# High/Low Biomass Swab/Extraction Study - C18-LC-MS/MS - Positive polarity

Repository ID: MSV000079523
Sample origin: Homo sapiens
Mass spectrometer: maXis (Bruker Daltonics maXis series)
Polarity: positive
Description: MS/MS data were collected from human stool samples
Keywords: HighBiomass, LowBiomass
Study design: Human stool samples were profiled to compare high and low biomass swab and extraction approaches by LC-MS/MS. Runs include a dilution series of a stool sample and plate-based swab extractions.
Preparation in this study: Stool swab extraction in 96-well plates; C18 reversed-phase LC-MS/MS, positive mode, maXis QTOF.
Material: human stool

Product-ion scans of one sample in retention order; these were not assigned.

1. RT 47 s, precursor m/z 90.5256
79.0176, int 8530
88.0216, int 10000

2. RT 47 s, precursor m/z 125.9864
84.9603, int 10000
102.9704, int 4043
116.9315, int 2085
116.9724, int 3149
124.0475, int 2893

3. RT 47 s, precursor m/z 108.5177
87.0019, int 8594
90.9504, int 6899
97.0246, int 10000
98.9395, int 2394
99.0127, int 5913

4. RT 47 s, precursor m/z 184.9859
84.9579, int 6963
84.9726, int 3186
98.9606, int 4070
111.0437, int 2500
114.9608, int 2598
115.9703, int 2942
117.9794, int 5688
118.9708, int 3381
119.9673, int 2500
125.9845, int 4707
126.9689, int 2549
128.9498, int 3040
139.9477, int 2991
139.9979, int 2695
140.0159, int 3677
143.9605, int 6226
143.9964, int 10000
159.0075, int 2500
160.9711, int 2695
161.9735, int 3823
162.0068, int 6128
180.0178, int 2500

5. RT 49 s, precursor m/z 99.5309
79.0196, int 2800
87.0032, int 4160
88.0222, int 8481
97.0284, int 10000

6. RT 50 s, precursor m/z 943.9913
330.9529, int 1027
393.7995, int 1002
411.9719, int 1247
453.4878, int 1858
459.2854, int 1247
518.2004, int 929
566.9632, int 905
569.6696, int 2372
589.6294, int 978
614.0201, int 782
658.9148, int 660
731.6931, int 685
731.8975, int 1100
755.7880, int 831
759.9313, int 1394
785.9036, int 953
823.0574, int 856
850.0376, int 1247
921.9857, int 709
924.3113, int 978
941.9664, int 1149
943.9901, int 10000

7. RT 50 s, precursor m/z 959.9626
100.1215, int 4609
210.9502, int 4468
259.9370, int 3120
363.9679, int 3474
475.3289, int 4468
512.7926, int 2482
533.2113, int 2340
545.8926, int 2411
585.5137, int 3545
603.1269, int 2340
638.8196, int 3972
754.4003, int 4114
764.8940, int 3333
765.8840, int 2837
790.0000, int 2482
818.5917, int 2554
878.2952, int 3403
900.1541, int 3474
940.9964, int 4326
949.9709, int 3901
957.9658, int 2269
959.9677, int 10000

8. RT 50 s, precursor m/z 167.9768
84.9605, int 5088
92.0166, int 3420
98.9532, int 1886
106.0476, int 2018
107.9499, int 3071
109.0434, int 2192
121.9745, int 2150
125.9871, int 10000
127.8898, int 1842
139.0552, int 1842
139.9790, int 2632
143.9961, int 3508
148.9926, int 2939
149.9655, int 5000
150.0065, int 2456
150.0904, int 3684
151.0345, int 1886
151.0956, int 2018
154.9668, int 2150
156.0627, int 2808
162.0072, int 4385
167.9746, int 8770

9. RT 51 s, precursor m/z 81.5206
79.0189, int 10000

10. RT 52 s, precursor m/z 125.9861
84.9587, int 10000
98.9532, int 2681
99.0442, int 5000
108.0409, int 3262
114.0215, int 1232
123.9611, int 2754

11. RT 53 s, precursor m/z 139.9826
82.0247, int 2839
88.0253, int 1924
95.0819, int 1324
98.9830, int 1451
99.0819, int 1766
99.9526, int 1041
113.0344, int 1893
116.9656, int 1735
117.0218, int 1766
126.9615, int 2493
130.0349, int 1735
137.0138, int 1893
139.9832, int 10000

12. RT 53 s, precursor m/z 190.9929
84.9644, int 1948
98.9553, int 1838
105.9617, int 3418
125.9919, int 1691
128.0181, int 2279
130.0880, int 4890
134.9642, int 1729
136.9626, int 1729
139.9823, int 1875
141.9777, int 1875
143.9985, int 1875
145.0119, int 2096
149.0474, int 2059
149.9659, int 6470
154.9694, int 2206
162.0073, int 2500
166.9831, int 5552
167.9771, int 10000
168.9758, int 2500
169.9696, int 2169
180.0243, int 1802
183.1778, int 1765

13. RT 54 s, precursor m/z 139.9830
80.9432, int 1635
82.0282, int 2510
84.9587, int 1711
97.9550, int 1940
97.9884, int 2053
98.9558, int 3003
103.9675, int 1406
113.9642, int 1901
115.9702, int 2395
116.9650, int 4753
117.9059, int 2129
121.9717, int 4146
126.0416, int 2510
139.9824, int 10000

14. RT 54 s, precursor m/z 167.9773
84.9613, int 3418
89.9326, int 3292
102.9705, int 3862
105.9616, int 3040
108.9583, int 2026
116.9641, int 3229
123.9699, int 2279
125.9849, int 4432
130.9660, int 7725
139.9781, int 5570
141.9539, int 2279
143.9956, int 5822
144.9256, int 3040
144.9998, int 4367
145.9614, int 2596
147.0588, int 4115
149.9492, int 2216
149.9728, int 5066
150.9710, int 2533
155.0535, int 2722
164.9892, int 4178
167.9744, int 10000

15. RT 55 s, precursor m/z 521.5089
96.0107, int 4504
184.9066, int 5674
200.9702, int 3965
229.9296, int 3333
254.0966, int 3333
290.8960, int 4233
290.9469, int 4233
310.8084, int 4414
313.0206, int 3875
317.8653, int 3423
321.9404, int 3875
328.9703, int 3513
395.4805, int 10000
401.8895, int 3875
425.2653, int 3513
442.1913, int 4685
447.0459, int 4233
453.9411, int 3513
464.8286, int 5137
465.8922, int 3242
498.4919, int 3965
507.4996, int 5317

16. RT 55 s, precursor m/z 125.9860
79.0143, int 3157
79.0567, int 5527
79.0691, int 2434
84.9594, int 10000
85.0622, int 3420
97.0381, int 3816
102.9885, int 3157
106.0209, int 3420
108.9852, int 2698
111.1398, int 1382
124.0539, int 3684

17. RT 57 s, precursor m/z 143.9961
82.0042, int 2140
84.9595, int 4541
88.0514, int 2009
98.9532, int 2402
103.0149, int 2052
103.0512, int 2489
125.9861, int 10000
133.1525, int 611
135.0173, int 480
143.9978, int 2489

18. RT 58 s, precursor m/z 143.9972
84.9592, int 10000
97.9885, int 3516
98.9869, int 1091
102.9691, int 3213
114.0343, int 2242
124.0474, int 3152
125.0615, int 3394
125.0948, int 2788
125.9873, int 5757
135.0058, int 2061
143.9961, int 5938

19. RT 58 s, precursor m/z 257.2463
105.0488, int 6166
133.0837, int 5755
134.0971, int 3426
161.0572, int 3838
163.0795, int 3972
167.1414, int 6028
171.0301, int 6439
173.1553, int 5893
179.0040, int 5344
180.0910, int 10000
186.8936, int 7675
195.0506, int 7123
196.9098, int 8497
197.9686, int 6988
199.2014, int 3426
202.1445, int 6988
211.1093, int 7534
216.0545, int 5893
221.2256, int 4522
239.1500, int 7810
241.0528, int 3838
248.1171, int 4110

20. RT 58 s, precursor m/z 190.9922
84.9591, int 7366
87.0422, int 3986
104.9775, int 3647
121.9674, int 3041
122.9692, int 3041
125.9649, int 3851
125.9881, int 4055
126.9921, int 3716
130.0841, int 5879
139.9855, int 4055
143.9951, int 5069
146.9745, int 3581
149.9700, int 3176
164.0865, int 3716
166.9757, int 3581
167.9778, int 10000
172.9905, int 4325
173.0820, int 4055
174.1037, int 3242
174.9442, int 3581
174.9924, int 3377
175.0704, int 3785

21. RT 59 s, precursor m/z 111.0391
79.0144, int 4966
79.9983, int 3862
88.0217, int 10000
89.0111, int 4622
92.1140, int 1172
96.0088, int 3447
97.0306, int 4346
99.0125, int 4622
106.0374, int 4690
109.0301, int 4551
109.0974, int 483

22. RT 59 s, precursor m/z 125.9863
79.0179, int 3945
83.0536, int 3352
84.9591, int 10000
91.0465, int 3242
106.9936, int 2378
108.9874, int 3459
125.9860, int 2810

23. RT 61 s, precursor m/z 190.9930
87.0428, int 1476
97.9905, int 1196
105.9842, int 1603
113.9409, int 1323
121.9681, int 1247
125.9873, int 2290
126.9585, int 1450
139.9852, int 1654
143.0457, int 1934
143.9961, int 1323
147.9765, int 1501
149.9659, int 1832
150.9660, int 1272
162.0073, int 1221
166.9812, int 1476
167.9759, int 10000
168.9771, int 1553
169.9860, int 1680
181.0367, int 1501
183.1239, int 1399
186.1144, int 1247
189.1072, int 1450

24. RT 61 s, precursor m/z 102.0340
78.9261, int 959
78.9967, int 612
79.0184, int 4939
79.0838, int 796
80.0214, int 1204
84.9598, int 2878
85.0128, int 163
87.9917, int 1266
88.0226, int 10000
97.0292, int 3652
98.9711, int 898
100.0310, int 1306

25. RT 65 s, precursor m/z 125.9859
80.9453, int 2325
81.9466, int 2151
84.9604, int 10000
98.0948, int 2441
98.9552, int 2151
106.9895, int 2035
108.0461, int 2732
108.8836, int 3081
108.9853, int 3489
109.0268, int 3140
118.0499, int 3662
125.9826, int 2441

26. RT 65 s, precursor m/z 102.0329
78.8907, int 1362
79.0174, int 8794
79.0869, int 217
79.1134, int 526
80.0178, int 1826
84.9586, int 2942
88.0229, int 10000
89.1124, int 341
90.9612, int 1393
91.0249, int 2013
97.0276, int 2106
100.0241, int 1517

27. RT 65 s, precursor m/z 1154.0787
135.8827, int 1204
197.0381, int 1032
198.0916, int 1053
231.0675, int 1183
231.1461, int 1183
232.8359, int 1355
233.0788, int 10000
234.0803, int 1979
256.9601, int 946
345.7969, int 1075
403.7530, int 903
674.6813, int 882
676.8106, int 839
810.8516, int 1075
828.7373, int 1118
835.3209, int 1075
905.1781, int 1097
922.0151, int 860
943.9511, int 1161
958.7483, int 968
974.2625, int 903
1080.8571, int 882

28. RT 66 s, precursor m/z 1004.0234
337.0902, int 1616
446.8736, int 1266
448.8343, int 1398
516.9297, int 2576
555.9774, int 1266
595.8788, int 3318
602.5463, int 1484
623.2826, int 2402
628.3607, int 2883
655.2559, int 2489
657.9918, int 1877
696.8234, int 1877
703.2621, int 2096
769.9725, int 1484
872.5309, int 2883
912.6646, int 1747
929.9358, int 2489
943.9934, int 10000
944.9902, int 2795
946.0193, int 2227
950.5720, int 1484
958.3975, int 1921

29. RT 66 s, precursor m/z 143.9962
84.9594, int 10000
98.1007, int 1715
99.0420, int 1935
102.0103, int 1970
102.9725, int 1570
104.0121, int 2117
108.9189, int 2664
116.9400, int 949
116.9658, int 1862
119.0131, int 803
125.0970, int 1058
125.9817, int 2773
126.9585, int 2117
127.0301, int 2153
141.9823, int 1898
143.9977, int 1132

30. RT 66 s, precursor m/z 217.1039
105.0345, int 3359
108.0574, int 1537
125.0303, int 1250
125.9870, int 1146
131.9804, int 1042
144.0021, int 1016
152.9513, int 1406
157.1176, int 1744
158.9220, int 1406
171.1440, int 1146
172.9800, int 1459
176.0556, int 1615
177.9839, int 1172
180.1282, int 1068
194.9376, int 3230
195.0394, int 1484
197.0130, int 1276
199.0947, int 1172
199.1620, int 1719
200.1002, int 1146
201.1112, int 1224
217.1048, int 10000

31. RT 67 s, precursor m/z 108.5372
77.9962, int 2295
81.5044, int 3442
88.0215, int 3062
97.3675, int 1694
97.5147, int 4209
97.6168, int 1531
97.6679, int 656
98.5110, int 10000
98.9038, int 1147
100.2310, int 1093
106.5560, int 601
108.5374, int 2788

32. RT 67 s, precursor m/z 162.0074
81.0706, int 3125
84.9596, int 3672
97.9924, int 5078
105.0314, int 8047
119.9824, int 2500
121.9724, int 4688
127.0660, int 3125
137.9882, int 4531
139.9835, int 10000
140.0369, int 781
141.9113, int 4062
143.0385, int 3672
143.8362, int 4609
143.9923, int 8359
162.0072, int 3672

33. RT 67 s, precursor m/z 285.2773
87.0802, int 3765
89.0598, int 3547
113.1295, int 5913
151.1568, int 5269
167.0720, int 5161
177.0674, int 10000
187.0621, int 6880
188.8119, int 2903
197.0269, int 3225
199.8669, int 4731
208.1701, int 4517
215.0503, int 538
217.8760, int 4517
227.0085, int 4517
227.0355, int 6128
233.0634, int 4409
240.1399, int 3655
240.9200, int 7959
266.1484, int 5376
281.1086, int 3333
282.0795, int 538
285.2741, int 4194

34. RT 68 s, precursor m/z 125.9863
81.0670, int 2581
84.9589, int 10000
85.9613, int 2194
99.0026, int 3354
99.0224, int 3162
100.0141, int 4258
102.0244, int 3999
102.9765, int 2581
114.9660, int 2969
115.0342, int 4580
125.9880, int 4194

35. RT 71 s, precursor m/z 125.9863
74.9915, int 316
84.9606, int 10000
97.0245, int 4810
99.0779, int 3418
106.9915, int 2974
114.0067, int 3164

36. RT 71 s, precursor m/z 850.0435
146.8804, int 1560
177.9787, int 2305
247.8978, int 2128
248.9194, int 1772
258.9559, int 2269
259.7083, int 1631
276.8316, int 1737
327.9867, int 2092
376.3072, int 1560
379.9336, int 1809
451.9525, int 2979
544.9608, int 1666
588.9202, int 1666
643.5472, int 1772
656.0093, int 2057
675.9758, int 2874
687.8569, int 2269
695.6326, int 1560
695.9926, int 2482
807.9987, int 10000
814.8137, int 1560
850.0457, int 5176

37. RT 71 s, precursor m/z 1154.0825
181.0768, int 1101
221.0274, int 826
231.0978, int 917
233.0784, int 10000
234.0812, int 1169
235.0832, int 1169
239.0874, int 780
254.0966, int 1238
360.8682, int 1124
426.1884, int 1078
453.9115, int 1169
472.8443, int 1169
581.6812, int 848
618.3239, int 848
630.7003, int 1376
743.0037, int 1101
793.2001, int 826
893.3910, int 917
932.1075, int 826
944.0122, int 895
1004.2273, int 826
1051.1339, int 963

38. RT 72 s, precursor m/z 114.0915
113.0618, int 690
113.8581, int 1017
113.9663, int 724
114.0237, int 724
114.0912, int 10000

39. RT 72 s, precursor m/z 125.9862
84.9600, int 10000
88.0215, int 3125
88.9548, int 4033
102.9765, int 2046
103.0209, int 2386
108.9874, int 2954
115.0258, int 4092

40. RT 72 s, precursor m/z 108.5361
87.0053, int 10000
97.0290, int 10000
104.0344, int 9073

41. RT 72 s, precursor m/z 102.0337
79.0175, int 6655
84.9584, int 2382
87.9936, int 1437
88.0233, int 10000
88.0812, int 267
89.0392, int 1315
90.0684, int 267
90.0872, int 452
97.0270, int 4497

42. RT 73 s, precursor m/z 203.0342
89.9401, int 4473
100.9708, int 9077
101.9514, int 7764
105.0345, int 6841
125.9881, int 3552
141.0599, int 10000
143.9626, int 5791
143.9973, int 6445
145.9254, int 5791
153.1531, int 3420
159.9815, int 5659
162.0093, int 7104
163.0084, int 1448
163.0718, int 5527
169.9471, int 5264
180.0082, int 4868
192.0825, int 7236
198.1532, int 3157

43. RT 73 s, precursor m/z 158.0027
97.9648, int 6121
106.9874, int 5306
116.0045, int 3775
116.9744, int 6121
116.9895, int 1020
124.9747, int 6020
124.9997, int 4286
128.9601, int 4694
137.0393, int 3980
139.0506, int 4896
140.1123, int 4182
140.9986, int 4896
141.0896, int 10000

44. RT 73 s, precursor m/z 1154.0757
233.0793, int 10000
234.0842, int 1398
237.0443, int 671
408.4246, int 1107
548.4089, int 853
560.5764, int 1198
634.0300, int 871
714.7658, int 980
721.8368, int 835
725.2488, int 1198
807.0515, int 908
814.8818, int 744
819.8725, int 798
856.9675, int 1107
865.4451, int 798
884.8364, int 1053
888.9396, int 671
943.9941, int 925
945.0020, int 781
1047.9778, int 708
1051.9333, int 817
1070.0208, int 980

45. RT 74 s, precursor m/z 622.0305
139.1092, int 4019
233.0786, int 4216
268.9168, int 4607
291.9414, int 5000
321.9405, int 5000
349.9687, int 3921
351.9502, int 3823
394.9605, int 4707
404.2645, int 5391
424.0526, int 5000
427.1000, int 4412
433.9728, int 4314
441.7567, int 4314
441.9740, int 4019
468.9786, int 3823
478.9859, int 4119
540.0145, int 6963
558.0233, int 4707
573.0392, int 3823
612.1793, int 6177
620.2040, int 3823
622.0330, int 10000

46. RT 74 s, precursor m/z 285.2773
153.0624, int 8612
180.0055, int 3750
184.9904, int 6388
187.0023, int 7362
205.1291, int 6530
206.9270, int 8059
207.0529, int 6668
211.0630, int 6388
213.2087, int 10000
216.0515, int 8612
220.9595, int 6947
227.0235, int 5556
227.1164, int 6112
250.0971, int 4582
260.9626, int 6112
265.2452, int 4030
279.9499, int 6530

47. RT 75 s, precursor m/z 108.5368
79.0179, int 8730
87.0042, int 10000
88.0253, int 8252
98.0121, int 7935
105.0386, int 4285

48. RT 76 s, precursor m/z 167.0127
77.0404, int 2539
79.9059, int 3298
84.9584, int 10000
98.9572, int 2335
105.0366, int 2539
105.9678, int 2588
108.0471, int 3909
118.0456, int 3655
119.0023, int 3503
124.0895, int 3350
124.9703, int 2335
125.9862, int 9849
126.0127, int 3096
139.9816, int 2944
143.9982, int 4214
144.0295, int 3960
144.9626, int 3857
148.9738, int 2539
149.9697, int 7056
152.0381, int 3350
155.9858, int 2842
162.0124, int 2488

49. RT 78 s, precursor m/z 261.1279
101.0588, int 2581
139.0717, int 1936
143.0647, int 2856
143.9948, int 2166
154.0599, int 2305
178.9056, int 2581
178.9694, int 1613
183.1615, int 2258
184.0209, int 2949
189.0251, int 1613
198.7890, int 2443
210.9908, int 1752
216.9467, int 1752
221.0511, int 1981
221.0747, int 2673
225.1492, int 2305
229.1404, int 1752
235.0527, int 2720
238.1507, int 2350
242.9270, int 2166
250.9782, int 1981
261.1275, int 10000

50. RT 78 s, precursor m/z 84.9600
84.0404, int 4399
84.9628, int 10000
84.9871, int 480

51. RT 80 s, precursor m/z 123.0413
79.0181, int 10000
80.9435, int 3201
82.0240, int 3120
88.0253, int 3921
91.0313, int 9199
95.0818, int 4160
97.0287, int 4480
97.0441, int 1680
98.8603, int 1360
106.0046, int 3840
111.0372, int 4319
113.0386, int 3840

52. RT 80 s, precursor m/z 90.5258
79.0162, int 4285
87.0376, int 543
88.0234, int 10000
88.0738, int 857
88.9961, int 886

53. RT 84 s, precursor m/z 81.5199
79.0179, int 10000

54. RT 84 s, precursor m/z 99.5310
79.0179, int 10000
80.9918, int 3804
82.0114, int 2944
84.9560, int 4478
88.0047, int 3557
88.0229, int 9937
89.0204, int 3621
97.0286, int 4417

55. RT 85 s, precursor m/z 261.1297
143.9888, int 1917
179.0013, int 2791
187.0757, int 1459
189.1645, int 1833
200.1987, int 2417
201.0153, int 2291
203.0249, int 1208
207.1387, int 1375
209.1580, int 1042
214.9337, int 2042
217.0023, int 667
219.1044, int 1417
225.0059, int 2167
229.0441, int 2375
234.1148, int 2084
235.0100, int 3250
238.0524, int 2042
240.2600, int 958
243.0044, int 1542
261.1320, int 10000

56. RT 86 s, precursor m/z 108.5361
77.9997, int 8218
87.0005, int 1370
90.0514, int 1644
97.9924, int 6576
104.0364, int 8630
106.0353, int 10000

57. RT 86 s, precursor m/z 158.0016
91.0541, int 7397
95.0850, int 8218
97.9707, int 7124
106.9929, int 7124
107.0306, int 10000
107.0471, int 2054
111.9673, int 6714
122.9735, int 7671
125.0214, int 9043
135.9453, int 4658
139.9816, int 8354
147.0009, int 8081
147.0443, int 5479
155.0411, int 4795
155.1005, int 5068
155.9758, int 7671
157.9986, int 7534

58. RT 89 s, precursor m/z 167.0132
84.9592, int 6567
99.9883, int 5454
105.0325, int 7979
105.9617, int 5049
105.9780, int 4949
108.9417, int 4949
115.9659, int 4546
119.9781, int 4546
125.0815, int 6060
125.9546, int 4749
143.9994, int 9697
144.9591, int 10000
145.0262, int 4443
146.0287, int 6060
147.1649, int 4443
148.0829, int 6768
148.9683, int 5151
149.0716, int 4443
149.9650, int 9897
151.0954, int 5352
153.0694, int 5859
163.0236, int 4546

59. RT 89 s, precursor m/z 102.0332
79.0164, int 10000
84.9597, int 4167
88.0224, int 7144
90.0193, int 4702
97.0245, int 2976

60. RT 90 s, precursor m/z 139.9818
80.9448, int 3457
82.0240, int 772
82.0492, int 1309
97.0294, int 2147
97.0657, int 1241
98.0574, int 1644
106.0334, int 2617
116.9667, int 3892
121.9710, int 3323
122.0186, int 1879
126.9653, int 1913
139.9828, int 10000

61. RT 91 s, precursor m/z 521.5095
95.0082, int 4028
166.9205, int 2639
207.0473, int 2778
246.9192, int 3542
256.9284, int 3057
287.1006, int 4583
309.0096, int 2708
328.1741, int 3057
331.2210, int 2568
340.9195, int 3611
386.8710, int 2778
419.1297, int 2917
451.4879, int 3403
453.5179, int 3958
457.9831, int 3818
470.9270, int 3611
498.4840, int 9307
500.9807, int 3958
507.5011, int 10000
509.9966, int 2986
512.3926, int 2778
519.8815, int 3193

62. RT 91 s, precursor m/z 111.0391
88.0272, int 5713
89.0224, int 4841
96.0089, int 4126
97.0285, int 10000
106.0354, int 3413
109.1245, int 4683

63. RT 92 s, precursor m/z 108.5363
87.0005, int 5093
87.5093, int 5464
89.1856, int 463
97.5151, int 6294
98.5115, int 10000
106.0368, int 6479
